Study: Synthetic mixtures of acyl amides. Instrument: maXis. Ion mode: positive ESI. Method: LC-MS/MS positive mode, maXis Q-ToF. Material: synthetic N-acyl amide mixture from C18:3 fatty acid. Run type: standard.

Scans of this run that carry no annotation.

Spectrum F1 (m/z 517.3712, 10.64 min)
above 25% of base peak: [517.3693]
below 25%: [515.3513, 515.4437, 197.0777, 237.1074, 181.0822, 209.0794, 123.0411, 295.1479, 253.1017]

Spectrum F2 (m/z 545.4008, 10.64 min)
above 25% of base peak: [545.4011]
below 25%: [137.0557, 123.0398, 543.3801, 197.0785, 209.0787, 237.1117, 543.3211, 181.0791, 207.0984]

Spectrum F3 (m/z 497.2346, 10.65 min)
above 25% of base peak: [123.0424, 181.0838, 237.1112, 195.0995, 209.0781, 179.0675, 121.0630, 251.0861, 495.2590, 221.0779]

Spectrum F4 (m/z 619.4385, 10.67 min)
above 25% of base peak: [619.4388]
below 25%: [617.4231, 540.0032, 123.0413, 617.4697, 197.0794, 329.1561, 616.5356, 211.0946, 311.1495]

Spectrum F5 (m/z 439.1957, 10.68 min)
above 25% of base peak: [123.0424, 209.0769, 251.1254, 237.1109, 437.2258, 235.1289, 193.0850, 195.1009, 249.1139, 309.1345]

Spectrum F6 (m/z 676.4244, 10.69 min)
above 25% of base peak: [604.4694, 326.2450, 304.2635, 605.4706]
below 25%: [175.1478, 327.2460, 217.1588, 640.4482, 344.2558, 123.0412]

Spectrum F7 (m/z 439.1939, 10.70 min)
above 25% of base peak: [123.0420, 209.0786, 437.2417, 267.1187, 193.0856, 137.0551, 181.0824, 437.2147, 323.1447, 179.0667]

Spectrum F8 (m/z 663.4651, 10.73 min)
above 25% of base peak: [663.4650]
below 25%: [384.2897, 181.0830, 237.1105, 385.2930, 329.1584, 123.0394, 661.4559, 137.0557, 661.3561]

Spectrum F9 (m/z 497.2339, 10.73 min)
above 25% of base peak: [237.1087, 123.0413, 121.0614, 137.0569, 295.1511, 165.0524, 223.0931, 193.0840, 497.2402, 235.1266]

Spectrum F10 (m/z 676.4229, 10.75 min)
above 25% of base peak: [604.4696, 326.2454, 304.2638, 605.4713]
below 25%: [175.1485, 327.2478, 640.4448, 344.2547, 217.1593, 362.2197]

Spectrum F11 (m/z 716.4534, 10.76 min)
above 25% of base peak: [366.2757, 367.2813]
below 25%: [644.4992, 384.2891, 123.0409, 215.1813, 680.4797, 645.4984, 181.0844, 344.2929]

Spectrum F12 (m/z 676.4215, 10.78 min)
above 25% of base peak: [326.2454, 604.4717, 605.4710]
below 25%: [362.2228, 327.2476, 640.4427, 304.2633, 344.2556, 175.1477, 217.1579]

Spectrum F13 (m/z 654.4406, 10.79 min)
above 25% of base peak: [175.1474, 304.2645, 322.2735, 217.1566, 123.0411, 189.1641, 88.1115, 249.1130, 253.1431, 351.1788]

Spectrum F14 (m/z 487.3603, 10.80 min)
above 25% of base peak: [487.3608]
below 25%: [485.3451, 195.0995, 209.0782, 197.0772, 179.1036, 207.0974, 237.1081, 295.1512, 485.3902]

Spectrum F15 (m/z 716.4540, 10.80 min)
above 25% of base peak: [366.2769, 644.5024]
below 25%: [367.2809, 384.2883, 645.5031, 680.4754, 344.2939, 362.3049, 402.2553, 257.1885]

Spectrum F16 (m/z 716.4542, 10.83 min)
above 25% of base peak: [366.2769, 644.5010, 367.2792]
below 25%: [384.2882, 645.5048, 344.2940, 402.2511, 680.4768, 257.1925, 215.1806]

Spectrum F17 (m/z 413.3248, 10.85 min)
above 25% of base peak: [413.3242]
below 25%: [123.0422, 197.0797, 209.0777, 255.1228, 179.1042, 295.1542, 177.0905, 411.2162, 223.0946]

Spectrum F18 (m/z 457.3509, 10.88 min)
above 25% of base peak: [457.3507]
below 25%: [123.0404, 455.3353, 209.0786, 137.0576, 193.0840, 181.0841, 255.1217, 251.1235, 237.1102]

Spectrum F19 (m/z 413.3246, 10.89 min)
above 25% of base peak: [413.3238]
below 25%: [209.0786, 179.0713, 223.0955, 123.0429, 411.1934, 411.2336, 255.1185, 283.1184, 173.0184]

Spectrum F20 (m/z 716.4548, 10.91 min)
above 25% of base peak: [366.2769, 644.5018]
below 25%: [680.4781, 367.2809, 645.5031, 344.2957, 384.2880, 402.2543, 215.1784, 257.1898]

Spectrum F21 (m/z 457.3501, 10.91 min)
above 25% of base peak: [457.3501]
below 25%: [123.0411, 181.0848, 237.1101, 137.0561, 183.0661, 121.0609, 255.1203, 177.0885, 455.3349]

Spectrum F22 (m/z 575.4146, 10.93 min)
above 25% of base peak: [575.4145]
below 25%: [123.0419, 237.1104, 573.4077, 197.0766, 181.0854, 137.0562, 573.4898, 223.0970, 207.0985]

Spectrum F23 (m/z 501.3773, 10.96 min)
above 25% of base peak: [501.3776]
below 25%: [181.0832, 197.0803, 123.0393, 223.0951, 295.1508, 209.0748, 251.1194, 164.0812, 255.1252]

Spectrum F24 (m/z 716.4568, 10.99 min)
above 25% of base peak: [366.2779, 644.5023]
below 25%: [367.2816, 645.5065, 384.2889, 344.2965, 215.1801, 680.4813, 257.1911, 402.2544]

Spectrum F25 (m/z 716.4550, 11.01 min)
above 25% of base peak: [366.2780, 644.5013]
below 25%: [645.5065, 367.2814, 402.2542, 344.2959, 215.1799, 384.2868, 257.1905, 680.4795]

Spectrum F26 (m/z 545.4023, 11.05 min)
above 25% of base peak: [545.4022]
below 25%: [209.0778, 193.0827, 223.0925, 123.0402, 237.1089, 543.2776, 197.0774, 543.4351, 179.1019]

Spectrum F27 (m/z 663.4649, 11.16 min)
above 25% of base peak: [663.4648]
below 25%: [123.0402, 197.0803, 217.1954, 661.3434, 661.4351, 237.1117, 259.2059, 181.0835, 295.1526]

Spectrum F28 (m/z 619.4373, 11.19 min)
above 25% of base peak: [619.4383]
below 25%: [617.4175, 617.4641, 123.0403, 137.0597, 329.1596, 181.0833, 179.0680, 211.0932, 617.3253]

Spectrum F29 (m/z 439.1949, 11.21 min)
above 25% of base peak: [209.0785, 437.2266, 123.0420, 223.0937, 193.0822, 237.1114, 181.0828, 183.0652, 235.1284, 197.0786]

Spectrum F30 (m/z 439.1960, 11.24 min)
above 25% of base peak: [437.2245, 209.0797, 237.1092, 181.0841, 251.1297, 123.0415, 295.1511, 379.2078, 267.1222, 323.1453]

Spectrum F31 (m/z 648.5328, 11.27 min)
above 25% of base peak: [648.5315, 370.3095]
below 25%: [371.3117, 123.0416, 137.0572, 253.1029, 646.4258, 235.1305, 209.0798, 267.1230]

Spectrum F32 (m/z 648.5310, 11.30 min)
above 25% of base peak: [648.5297, 370.3062]
below 25%: [371.3099, 255.1187, 123.0407, 137.0572, 209.0768, 267.1214, 193.0826, 197.0791]

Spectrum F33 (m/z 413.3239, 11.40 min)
above 25% of base peak: [413.3241]
below 25%: [209.0776, 123.0405, 223.0931, 179.1076, 323.1425, 411.2133, 181.0822, 179.0669, 205.0852]

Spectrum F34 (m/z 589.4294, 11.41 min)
above 25% of base peak: [589.4280]
below 25%: [123.0408, 587.4564, 587.5435, 181.0839, 209.0751, 281.1382, 211.0933, 197.0796, 137.0586]

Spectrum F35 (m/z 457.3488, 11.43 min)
above 25% of base peak: [457.3497]
below 25%: [123.0422, 181.0830, 209.0781, 255.1174, 197.0768, 237.1095, 329.1650, 267.1200, 325.1587]

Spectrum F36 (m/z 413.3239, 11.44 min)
above 25% of base peak: [413.3247]
below 25%: [209.0770, 123.0417, 223.0940, 255.1177, 181.0817, 411.3109, 411.1656, 210.0785, 165.0523]

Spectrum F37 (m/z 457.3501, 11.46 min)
above 25% of base peak: [457.3504]
below 25%: [123.0408, 181.0830, 137.0550, 209.0788, 267.1190, 195.1005, 455.3343, 193.0790, 237.1102]

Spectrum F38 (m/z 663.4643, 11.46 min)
above 25% of base peak: [663.4632]
below 25%: [661.4484, 123.0405, 661.3658, 193.0830, 237.1102, 365.1922, 137.0550, 325.1633, 293.1346]

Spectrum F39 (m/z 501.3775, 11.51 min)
above 25% of base peak: [501.3769]
below 25%: [123.0416, 197.0781, 181.0829, 237.1124, 209.0788, 137.0574, 295.1507, 499.2791, 267.1180]

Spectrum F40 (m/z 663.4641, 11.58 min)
above 25% of base peak: [663.4632]
below 25%: [661.4340, 181.0824, 267.1171, 195.0968, 137.0563, 209.0790, 237.1096, 193.0828, 251.1257]

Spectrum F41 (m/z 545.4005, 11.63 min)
above 25% of base peak: [545.4007]
below 25%: [123.0411, 543.4160, 209.0791, 543.3855, 543.2776, 349.1654, 487.4016, 309.1679, 297.1248]

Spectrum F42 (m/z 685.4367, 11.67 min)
above 25% of base peak: [685.4360]

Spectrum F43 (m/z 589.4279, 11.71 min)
above 25% of base peak: [589.4283]
below 25%: [123.0394, 587.4166, 137.0566, 181.0831, 329.1522, 587.3833, 193.0854, 195.1007, 279.1210]

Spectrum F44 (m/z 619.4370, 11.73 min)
above 25% of base peak: [619.4380]
below 25%: [123.0418, 617.4352, 329.1591, 209.0764, 197.0816, 181.0848, 539.9936, 617.3480, 313.1635]

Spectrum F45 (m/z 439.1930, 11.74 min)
above 25% of base peak: [123.0412, 237.1118, 181.0826, 193.0842, 121.0620, 137.0561, 209.0761, 251.1202, 253.1055, 437.2230]

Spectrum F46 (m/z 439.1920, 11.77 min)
above 25% of base peak: [123.0406, 209.0787, 237.1094, 437.2012, 193.0809, 179.0677, 181.0829, 437.2441, 295.1515, 251.1220]

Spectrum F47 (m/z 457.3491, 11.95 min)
above 25% of base peak: [457.3488]
below 25%: [123.0421, 181.0836, 137.0580, 209.0748, 267.1163, 455.2206, 253.1058, 237.1097, 323.1536]

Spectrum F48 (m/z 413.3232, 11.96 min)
above 25% of base peak: [413.3238]
below 25%: [209.0799, 123.0418, 197.0764, 179.1049, 223.0928, 279.1194, 181.0807, 193.0838, 195.0991]

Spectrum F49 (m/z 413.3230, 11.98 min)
above 25% of base peak: [413.3230]
below 25%: [137.0571, 209.0805, 181.0849, 123.0423, 223.0928, 255.1197, 183.0641, 279.1207, 251.0916]

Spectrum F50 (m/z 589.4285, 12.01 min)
above 25% of base peak: [589.4278]
below 25%: [123.0413, 197.0775, 587.4944, 251.1290, 587.4197, 137.0564, 587.3046, 193.0854, 251.0880]

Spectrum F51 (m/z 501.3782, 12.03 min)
above 25% of base peak: [501.3764]
below 25%: [123.0430, 181.0859, 237.1096, 195.0991, 209.0795, 499.2928, 137.0583, 499.3620, 295.1520]

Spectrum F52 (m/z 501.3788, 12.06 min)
above 25% of base peak: [501.3781]
below 25%: [181.0829, 197.0796, 195.1022, 123.0450, 369.1872, 223.0918, 177.0874, 499.3773, 237.1140]

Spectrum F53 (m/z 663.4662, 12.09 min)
above 25% of base peak: [663.4677]
below 25%: [661.4556, 181.0876, 197.0773, 163.0752, 137.0563, 195.0983, 323.1461, 357.1486, 123.0417]

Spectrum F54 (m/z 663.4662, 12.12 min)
above 25% of base peak: [663.4655]
below 25%: [123.0409, 137.0571, 661.4827, 197.0778, 661.3586, 343.1747, 221.1168, 265.0986, 179.0708]
